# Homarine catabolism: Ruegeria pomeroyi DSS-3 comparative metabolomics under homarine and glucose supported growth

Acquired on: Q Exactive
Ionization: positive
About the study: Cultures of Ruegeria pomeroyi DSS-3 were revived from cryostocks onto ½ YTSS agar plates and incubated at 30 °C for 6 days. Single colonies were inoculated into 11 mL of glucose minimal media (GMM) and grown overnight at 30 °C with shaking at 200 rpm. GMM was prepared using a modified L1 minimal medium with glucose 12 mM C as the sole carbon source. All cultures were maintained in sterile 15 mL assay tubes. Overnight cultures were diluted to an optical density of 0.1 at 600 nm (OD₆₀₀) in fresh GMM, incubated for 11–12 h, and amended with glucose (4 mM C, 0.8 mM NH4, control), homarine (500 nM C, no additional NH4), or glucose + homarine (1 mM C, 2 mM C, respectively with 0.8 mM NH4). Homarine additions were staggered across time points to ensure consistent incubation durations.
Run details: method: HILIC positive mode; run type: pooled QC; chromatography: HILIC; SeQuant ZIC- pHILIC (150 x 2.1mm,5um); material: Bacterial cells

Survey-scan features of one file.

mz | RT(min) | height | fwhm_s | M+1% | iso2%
125.0379 | 23.91 | 2.9e4 | 8 | - | -
123.1169 | 23.92 | 3.3e4 | 2 | - | -
273.9598 | 23.92 | 2.6e4 | 127 | - | -
139.0976 | 23.93 | 3.4e4 | 3 | - | -
62.0493 | 23.93 | 3.3e4 | 12 | - | -
233.9675 | 23.93 | 3.1e4 | 110 | - | -
77.0394 | 23.93 | 1.9e4 | 7 | - | -
124.0412 | 23.94 | 2.8e4 | 8 | - | -
113.0712 | 23.96 | 5.4e4 | 31 | - | -
136.0215 | 23.99 | 3.2e4 | 237 | - | -
123.1169 | 24.00 | 4.2e4 | 5 | - | -
111.0807 | 24.00 | 2.0e4 | 26 | - | -
139.0977 | 24.02 | 3.3e4 | 4 | - | -
130.0611 | 24.02 | 2.7e4 | 12 | - | -
130.0975 | 24.03 | 3.6e4 | 11 | - | -
77.0394 | 24.04 | 2.3e4 | 4 | - | -
125.0380 | 24.04 | 3.3e4 | 60 | - | -
98.9951 | 24.06 | 1.8e4 | 76 | - | -
123.0554 | 24.07 | 4.0e4 | 12 | - | -
102.0342 | 24.07 | 4.0e4 | 30 | - | -
123.1169 | 24.09 | 3.4e4 | 2 | - | -
76.0399 | 24.10 | 1.4e5 | 14 | - | -
128.1183 | 24.10 | 6.1e4 | 10 | - | -
77.0394 | 24.11 | 2.2e4 | 4 | - | -
99.0557 | 24.12 | 6.5e4 | 22 | - | -
86.0844 | 24.12 | 5.7e4 | 15 | - | -
140.0211 | 24.14 | 4.7e4 | 157 | - | -
111.0394 | 24.14 | 4.0e4 | 47 | - | -
128.0819 | 24.14 | 4.6e4 | 16 | - | -
139.0977 | 24.15 | 4.5e4 | 8 | - | -
102.0342 | 24.15 | 4.3e4 | 10 | - | -
123.1169 | 24.16 | 4.1e4 | 5 | - | -
119.0397 | 24.17 | 1.1e5 | 129 | - | -
167.0127 | 24.17 | 4.3e4 | 127 | - | -
143.0107 | 24.18 | 2.8e4 | 141 | - | -
102.0746 | 24.18 | 2.8e4 | 9 | - | -
111.0919 | 24.18 | 9.9e4 | 13 | - | -
77.0393 | 24.18 | 2.3e4 | 9 | - | -
111.0555 | 24.22 | 4.4e4 | 41 | - | -
139.0977 | 24.22 | 5.6e4 | 8 | - | -
